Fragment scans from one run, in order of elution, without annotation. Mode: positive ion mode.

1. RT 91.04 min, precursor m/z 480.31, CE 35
BEGIN PEAKS
339.37/590
408.82/43
419.23/51
462.20/999
END PEAKS

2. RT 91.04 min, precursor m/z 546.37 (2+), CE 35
BEGIN PEAKS
177.10/98
229.58/65
267.68/94
289.73/69
291.32/86
327.33/50
330.65/116
339.46/50
352.82/139
396.92/86
474.76/999
475.43/235
529.47/88
652.50/79
696.54/56
811.12/65
854.48/78
948.46/68
END PEAKS

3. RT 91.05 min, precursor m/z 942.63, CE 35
BEGIN PEAKS
291.30/141
317.26/71
429.16/59
441.30/214
485.03/88
567.64/160
579.24/91
705.24/145
910.59/75
925.43/999
END PEAKS

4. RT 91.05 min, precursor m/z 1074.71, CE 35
BEGIN PEAKS
317.01/245
404.17/265
513.48/272
749.54/249
1057.32/323
1058.11/999
END PEAKS

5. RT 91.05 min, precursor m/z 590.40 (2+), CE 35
BEGIN PEAKS
199.08/164
273.42/239
291.31/219
295.55/203
323.13/238
330.76/378
396.55/312
449.80/251
518.88/999
554.70/202
560.16/297
571.68/176
573.27/329
740.46/192
784.63/267
828.16/232
986.57/162
1036.65/197
END PEAKS

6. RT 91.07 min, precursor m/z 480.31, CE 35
BEGIN PEAKS
338.81/97
339.42/600
419.26/81
462.29/999
END PEAKS

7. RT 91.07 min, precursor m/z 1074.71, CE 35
BEGIN PEAKS
286.84/158
319.52/94
335.08/53
380.99/122
412.91/98
441.47/45
513.39/81
529.93/56
558.58/77
617.86/171
775.97/148
793.39/387
882.38/117
952.52/109
1013.00/133
1014.68/71
1058.22/999
1058.82/660
END PEAKS

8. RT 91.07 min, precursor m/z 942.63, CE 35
BEGIN PEAKS
291.30/140
299.19/173
411.44/93
507.47/69
612.53/76
641.89/110
651.90/56
799.24/78
896.13/143
925.37/999
END PEAKS

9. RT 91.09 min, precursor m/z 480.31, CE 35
BEGIN PEAKS
339.25/710
376.28/41
408.74/212
419.27/93
461.72/97
462.33/999
END PEAKS

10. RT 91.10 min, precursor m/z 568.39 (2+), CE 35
BEGIN PEAKS
183.98/130
253.96/43
274.62/79
333.04/105
397.48/55
422.54/56
497.39/88
499.08/94
552.42/999
560.96/50
936.03/43
997.79/69
END PEAKS

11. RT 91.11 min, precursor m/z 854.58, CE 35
BEGIN PEAKS
267.19/47
319.51/44
321.01/123
458.32/84
523.89/67
733.24/145
767.77/51
775.61/55
779.60/46
837.53/999
END PEAKS

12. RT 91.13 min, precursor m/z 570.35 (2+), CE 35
BEGIN PEAKS
184.10/97
265.42/42
497.48/221
498.34/150
540.52/44
552.34/999
560.54/90
657.36/118
745.78/60
903.81/96
994.49/46
END PEAKS

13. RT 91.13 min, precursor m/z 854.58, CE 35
BEGIN PEAKS
251.08/111
263.05/94
264.93/108
291.19/178
299.34/59
309.25/61
342.99/60
423.27/195
441.55/55
467.00/113
537.09/52
599.14/51
630.68/65
635.21/80
706.30/60
749.48/96
779.96/48
837.39/999
END PEAKS

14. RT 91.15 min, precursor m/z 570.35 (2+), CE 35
BEGIN PEAKS
172.92/42
184.06/210
201.98/47
230.26/48
353.21/47
370.30/75
497.83/372
499.45/137
524.51/46
539.05/61
551.95/231
552.60/999
560.85/100
657.47/85
745.69/40
988.46/47
END PEAKS

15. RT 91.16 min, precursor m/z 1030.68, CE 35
BEGIN PEAKS
343.06/135
379.15/107
410.93/96
529.27/56
579.70/65
705.18/203
765.41/53
772.82/53
793.40/73
925.22/159
994.59/46
1013.35/999
END PEAKS

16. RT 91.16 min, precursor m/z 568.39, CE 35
BEGIN PEAKS
165.05/45
177.00/40
219.10/64
229.66/105
279.31/88
286.87/136
291.17/93
334.80/58
353.29/174
374.62/44
399.58/137
416.68/164
459.50/78
496.83/999
497.74/98
538.14/87
551.29/171
END PEAKS

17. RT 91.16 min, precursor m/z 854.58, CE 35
BEGIN PEAKS
291.36/84
345.37/84
397.43/43
459.52/48
554.41/57
573.42/90
629.90/54
654.15/60
706.13/59
837.31/999
END PEAKS

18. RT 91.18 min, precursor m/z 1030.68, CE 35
BEGIN PEAKS
379.29/48
469.63/48
487.01/47
599.38/73
969.19/53
1013.33/999
1014.17/71
END PEAKS

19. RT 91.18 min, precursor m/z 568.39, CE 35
BEGIN PEAKS
221.11/107
242.92/82
251.98/74
273.41/124
291.22/101
295.60/111
317.47/79
330.68/83
352.65/68
374.73/74
452.83/60
463.93/55
496.82/999
532.28/71
537.98/85
549.75/99
550.72/89
551.48/78
END PEAKS

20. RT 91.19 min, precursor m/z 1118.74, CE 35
BEGIN PEAKS
441.34/139
447.29/64
485.27/132
549.69/167
793.24/242
837.29/57
986.03/326
1041.70/549
1056.97/253
1057.81/252
1101.75/999
END PEAKS

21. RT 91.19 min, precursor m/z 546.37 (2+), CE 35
BEGIN PEAKS
330.75/78
352.94/49
397.27/64
474.93/999
476.08/42
537.80/101
948.52/116
END PEAKS

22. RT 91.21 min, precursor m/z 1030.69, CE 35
BEGIN PEAKS
304.70/40
309.11/118
311.21/40
377.23/42
617.40/78
618.12/47
670.04/58
713.31/63
902.96/43
942.27/44
995.39/101
1013.36/999
END PEAKS

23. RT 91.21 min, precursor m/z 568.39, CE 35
BEGIN PEAKS
207.62/53
229.75/94
270.44/41
300.33/44
308.77/106
316.94/104
335.12/64
375.07/65
396.47/86
464.23/51
496.74/999
515.82/122
537.53/72
550.92/83
551.86/112
END PEAKS

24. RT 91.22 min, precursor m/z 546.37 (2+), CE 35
BEGIN PEAKS
251.59/59
289.58/46
317.97/54
330.79/51
352.56/135
353.20/57
355.51/47
396.75/69
418.60/75
474.70/999
475.35/434
515.77/53
528.98/70
537.69/317
608.31/56
696.48/43
740.51/50
948.45/108
END PEAKS

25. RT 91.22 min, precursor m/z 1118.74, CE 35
BEGIN PEAKS
353.23/270
484.60/141
511.19/375
705.24/120
793.80/128
863.16/697
975.30/93
1091.13/398
1101.59/999
END PEAKS

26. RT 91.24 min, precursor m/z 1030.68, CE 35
BEGIN PEAKS
314.33/87
391.47/262
430.28/47
432.19/68
618.14/46
646.43/59
770.64/52
776.35/144
1013.40/535
1014.48/999
END PEAKS

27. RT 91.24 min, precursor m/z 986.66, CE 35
BEGIN PEAKS
291.17/378
297.07/59
298.95/134
353.28/94
397.37/167
469.60/115
529.18/92
865.98/112
877.41/44
880.00/42
881.43/146
920.12/128
940.48/125
943.76/55
969.03/999
969.79/624
END PEAKS

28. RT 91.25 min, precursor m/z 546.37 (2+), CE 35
BEGIN PEAKS
352.69/64
374.70/54
474.87/999
475.92/42
484.80/41
537.69/129
652.43/48
948.44/47
END PEAKS

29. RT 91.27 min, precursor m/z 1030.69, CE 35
BEGIN PEAKS
322.88/190
335.37/102
373.08/62
378.12/146
380.08/72
440.81/103
493.02/50
558.10/55
599.33/66
617.01/59
662.55/49
690.42/71
805.81/64
888.50/87
970.66/148
1013.02/90
1014.30/999
END PEAKS

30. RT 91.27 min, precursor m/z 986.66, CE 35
BEGIN PEAKS
304.80/190
557.49/316
731.46/49
837.17/123
969.19/999
969.83/236
END PEAKS

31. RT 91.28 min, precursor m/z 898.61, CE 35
BEGIN PEAKS
260.97/71
264.80/119
395.18/135
573.41/55
617.27/96
661.31/71
755.04/110
808.60/46
837.46/106
859.68/47
880.86/425
881.49/999
END PEAKS

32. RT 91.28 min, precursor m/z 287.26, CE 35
BEGIN PEAKS
79.42/59
132.66/59
137.05/78
142.85/83
156.84/107
186.78/134
187.47/127
209.18/230
212.36/151
228.14/187
229.05/205
246.15/101
251.31/575
255.87/259
259.07/318
268.12/197
269.16/999
287.27/234
END PEAKS

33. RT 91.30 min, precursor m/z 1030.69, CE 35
BEGIN PEAKS
355.13/73
467.21/69
485.30/56
681.15/105
705.78/80
742.75/80
831.81/52
930.16/58
956.00/97
969.17/187
970.17/79
996.37/90
1013.47/352
1014.34/999
END PEAKS

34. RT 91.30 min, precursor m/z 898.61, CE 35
BEGIN PEAKS
335.08/72
431.40/45
441.00/50
573.47/44
579.64/45
617.25/127
617.92/71
837.16/70
869.03/123
879.60/90
881.28/999
END PEAKS

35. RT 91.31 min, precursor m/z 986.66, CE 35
BEGIN PEAKS
309.48/322
334.97/228
377.11/84
441.38/295
485.20/256
645.44/131
749.42/239
913.77/103
916.64/67
969.41/999
END PEAKS

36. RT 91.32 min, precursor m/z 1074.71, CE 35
BEGIN PEAKS
311.19/72
333.40/66
335.39/82
397.66/58
485.24/87
616.91/119
660.78/136
736.66/179
767.00/77
837.72/213
925.30/61
969.22/67
1013.68/48
1057.14/999
1057.83/593
END PEAKS

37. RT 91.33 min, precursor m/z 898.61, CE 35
BEGIN PEAKS
323.08/76
335.21/42
353.18/137
397.50/95
529.25/81
569.45/48
755.63/84
819.09/46
881.43/999
END PEAKS

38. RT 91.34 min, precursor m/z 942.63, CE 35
BEGIN PEAKS
343.29/107
351.84/52
423.18/50
442.48/63
465.94/68
530.17/51
555.65/48
617.69/48
669.12/59
746.89/84
796.23/59
806.79/51
835.37/144
838.64/90
875.81/55
882.48/125
925.98/999
926.61/557
END PEAKS

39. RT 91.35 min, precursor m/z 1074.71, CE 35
BEGIN PEAKS
353.57/140
379.15/103
519.54/139
529.12/175
560.98/84
573.41/213
600.30/44
617.21/80
661.24/80
671.25/125
705.12/72
778.04/68
793.39/287
941.35/105
1013.82/160
1057.49/999
END PEAKS

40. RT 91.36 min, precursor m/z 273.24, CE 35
BEGIN PEAKS
111.14/173
129.26/104
145.14/214
156.77/117
161.05/171
170.84/654
185.00/253
200.08/228
211.75/104
212.66/139
227.44/99
231.37/152
255.11/999
END PEAKS

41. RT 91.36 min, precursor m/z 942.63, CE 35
BEGIN PEAKS
319.48/138
352.06/257
363.32/78
397.27/112
441.31/162
442.48/77
486.14/151
598.87/91
649.39/103
662.29/86
701.39/95
800.35/346
848.40/215
853.31/188
869.11/123
881.62/129
925.59/828
926.59/999
END PEAKS

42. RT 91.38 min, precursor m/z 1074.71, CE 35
BEGIN PEAKS
601.32/65
617.30/56
661.22/43
710.96/47
1038.89/49
1057.44/999
END PEAKS

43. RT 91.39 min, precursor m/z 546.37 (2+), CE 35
BEGIN PEAKS
234.98/41
251.57/46
273.33/57
289.65/104
291.39/144
352.75/158
361.21/53
374.64/89
396.51/76
397.24/58
430.73/167
474.79/999
599.05/46
652.66/105
766.66/58
810.64/57
854.73/81
948.49/79
END PEAKS

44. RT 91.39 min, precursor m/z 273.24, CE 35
BEGIN PEAKS
142.58/158
149.00/60
151.09/129
181.16/115
189.13/76
211.05/82
211.87/91
213.05/138
245.29/75
255.02/999
273.24/42
END PEAKS

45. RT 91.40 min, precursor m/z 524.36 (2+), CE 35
BEGIN PEAKS
330.75/68
374.85/56
452.77/999
453.91/49
507.30/52
904.47/134
END PEAKS

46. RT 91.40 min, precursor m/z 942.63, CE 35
BEGIN PEAKS
264.06/284
282.70/265
299.18/82
311.34/93
352.86/179
397.04/87
398.20/63
485.18/347
485.81/92
662.54/274
706.31/222
731.10/211
794.53/99
820.47/206
838.39/74
882.21/79
925.69/806
926.48/999
END PEAKS

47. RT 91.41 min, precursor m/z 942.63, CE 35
BEGIN PEAKS
440.92/79
485.01/60
596.51/52
795.44/71
881.11/52
925.45/999
END PEAKS

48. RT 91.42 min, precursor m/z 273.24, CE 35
BEGIN PEAKS
129.95/113
132.71/435
167.19/159
177.05/113
179.27/330
181.20/181
212.72/200
215.27/903
237.35/261
255.00/999
END PEAKS

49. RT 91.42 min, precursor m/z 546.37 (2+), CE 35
BEGIN PEAKS
295.49/59
374.63/53
396.88/84
452.77/61
474.81/999
528.15/42
608.31/51
652.50/49
810.54/44
948.27/88
END PEAKS

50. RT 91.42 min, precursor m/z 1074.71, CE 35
BEGIN PEAKS
379.94/161
424.96/152
440.79/348
441.49/45
450.57/135
530.23/131
615.31/395
617.25/113
618.30/139
645.21/48
705.01/72
706.21/102
776.46/97
970.33/278
1056.71/58
1057.41/777
1058.53/999
1059.16/53
END PEAKS

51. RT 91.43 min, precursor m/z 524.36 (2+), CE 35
BEGIN PEAKS
330.70/50
352.69/51
452.78/999
471.69/63
507.29/73
515.77/72
904.55/208
END PEAKS

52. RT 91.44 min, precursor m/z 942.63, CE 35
BEGIN PEAKS
299.19/82
335.21/51
441.18/78
529.28/49
573.29/62
616.92/50
819.19/50
881.46/50
925.46/999
END PEAKS

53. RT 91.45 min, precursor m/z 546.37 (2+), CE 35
BEGIN PEAKS
229.83/71
251.48/49
273.41/69
291.28/66
295.47/81
370.31/47
374.59/64
474.79/999
493.82/43
494.91/43
608.68/45
766.64/47
810.58/121
854.63/62
948.54/178
END PEAKS

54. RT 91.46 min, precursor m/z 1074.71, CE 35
BEGIN PEAKS
349.30/54
353.14/72
432.20/72
574.40/80
645.34/120
661.38/41
662.51/55
819.55/78
864.60/56
1013.47/51
1057.76/999
1058.49/927
END PEAKS

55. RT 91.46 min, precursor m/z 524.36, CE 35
BEGIN PEAKS
273.53/43
352.72/58
374.81/46
452.74/999
453.41/104
END PEAKS

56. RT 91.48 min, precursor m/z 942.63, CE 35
BEGIN PEAKS
267.26/55
291.52/86
303.23/64
309.04/44
335.20/85
397.15/44
485.36/68
555.54/51
557.25/61
799.55/49
837.40/43
925.31/999
END PEAKS

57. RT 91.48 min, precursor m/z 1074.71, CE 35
BEGIN PEAKS
413.44/46
441.49/113
450.34/116
514.18/77
529.35/47
572.28/53
617.65/86
643.13/46
724.61/62
908.22/87
926.56/81
969.58/79
970.38/167
981.53/118
1014.22/52
1057.33/179
1058.32/999
1059.13/55
END PEAKS

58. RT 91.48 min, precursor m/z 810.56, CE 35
BEGIN PEAKS
309.11/60
335.19/48
793.37/999
END PEAKS

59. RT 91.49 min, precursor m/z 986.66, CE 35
BEGIN PEAKS
353.13/106
354.32/47
441.18/65
485.24/126
551.28/63
556.17/106
573.07/50
600.79/53
661.65/45
662.43/47
667.23/48
706.63/64
882.43/146
934.61/73
942.07/93
969.53/999
970.41/610
971.18/84
END PEAKS

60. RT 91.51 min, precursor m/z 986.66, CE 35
BEGIN PEAKS
396.96/157
425.28/45
469.40/51
484.99/73
573.10/48
926.35/72
951.43/65
969.55/999
970.50/618
END PEAKS

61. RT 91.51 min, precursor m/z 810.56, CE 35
BEGIN PEAKS
254.92/51
317.44/99
335.20/46
486.38/45
617.37/45
681.94/84
749.66/80
774.61/64
787.70/86
791.69/58
793.39/999
END PEAKS

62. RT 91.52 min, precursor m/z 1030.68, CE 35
BEGIN PEAKS
290.96/259
389.38/114
398.37/61
471.45/249
526.67/84
531.09/67
646.05/109
701.85/69
819.57/494
840.74/50
846.43/44
865.14/95
1014.53/831
1015.42/999
END PEAKS

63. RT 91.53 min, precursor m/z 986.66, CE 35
BEGIN PEAKS
287.42/178
335.17/331
378.74/72
402.75/190
409.13/569
463.04/81
587.22/92
603.10/90
617.35/337
669.85/161
746.00/64
838.20/103
882.28/275
969.28/999
970.40/982
END PEAKS

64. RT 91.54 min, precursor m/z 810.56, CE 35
BEGIN PEAKS
318.98/64
397.05/75
441.15/48
557.40/53
661.27/65
667.01/50
749.51/44
793.42/999
END PEAKS

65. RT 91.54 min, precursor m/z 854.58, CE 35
BEGIN PEAKS
264.83/51
335.31/46
422.41/50
454.08/44
485.25/60
491.45/59
731.74/42
837.23/999
END PEAKS

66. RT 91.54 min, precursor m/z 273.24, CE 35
BEGIN PEAKS
156.17/220
162.94/480
233.44/897
238.37/627
256.00/999
END PEAKS

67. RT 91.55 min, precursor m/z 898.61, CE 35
BEGIN PEAKS
265.05/68
279.09/40
292.70/71
308.72/94
322.94/52
353.40/50
397.32/76
794.64/90
837.52/157
881.71/320
882.53/999
END PEAKS

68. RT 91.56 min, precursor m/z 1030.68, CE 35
BEGIN PEAKS
661.16/54
837.35/44
1013.38/999
END PEAKS

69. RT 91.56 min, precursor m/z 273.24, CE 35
BEGIN PEAKS
71.87/97
167.24/111
198.30/126
207.18/107
226.13/686
229.19/56
243.23/212
256.08/999
257.18/247
END PEAKS

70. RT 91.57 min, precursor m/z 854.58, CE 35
BEGIN PEAKS
335.30/66
377.09/89
529.41/40
766.67/46
793.34/71
808.01/67
819.49/75
837.36/999
END PEAKS

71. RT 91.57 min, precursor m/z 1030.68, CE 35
BEGIN PEAKS
336.22/61
355.46/152
397.92/112
399.25/80
530.52/120
604.46/161
675.48/63
690.37/67
958.46/105
1014.34/70
1015.61/999
END PEAKS

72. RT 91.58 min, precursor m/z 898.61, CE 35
BEGIN PEAKS
256.07/97
291.38/58
304.77/74
335.36/110
353.19/51
432.37/148
513.48/50
543.56/62
573.57/75
621.71/83
668.35/83
705.52/73
707.26/93
731.48/62
756.39/75
838.28/145
881.53/540
882.38/999
END PEAKS

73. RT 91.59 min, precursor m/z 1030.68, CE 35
BEGIN PEAKS
308.95/175
528.75/47
617.56/59
705.29/41
733.46/54
752.25/44
1013.44/999
END PEAKS

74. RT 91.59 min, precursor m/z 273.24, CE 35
BEGIN PEAKS
92.86/204
154.03/142
182.14/80
189.84/173
198.29/70
215.35/185
218.26/76
225.24/150
228.13/172
243.17/221
256.21/999
257.05/664
END PEAKS

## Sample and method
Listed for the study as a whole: food metagenome, blank sample
Mass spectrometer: LTQ-FT (Thermo Fisher Scientific)
Run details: food: Cheese (Parmesan); organism: food metagenome
Study: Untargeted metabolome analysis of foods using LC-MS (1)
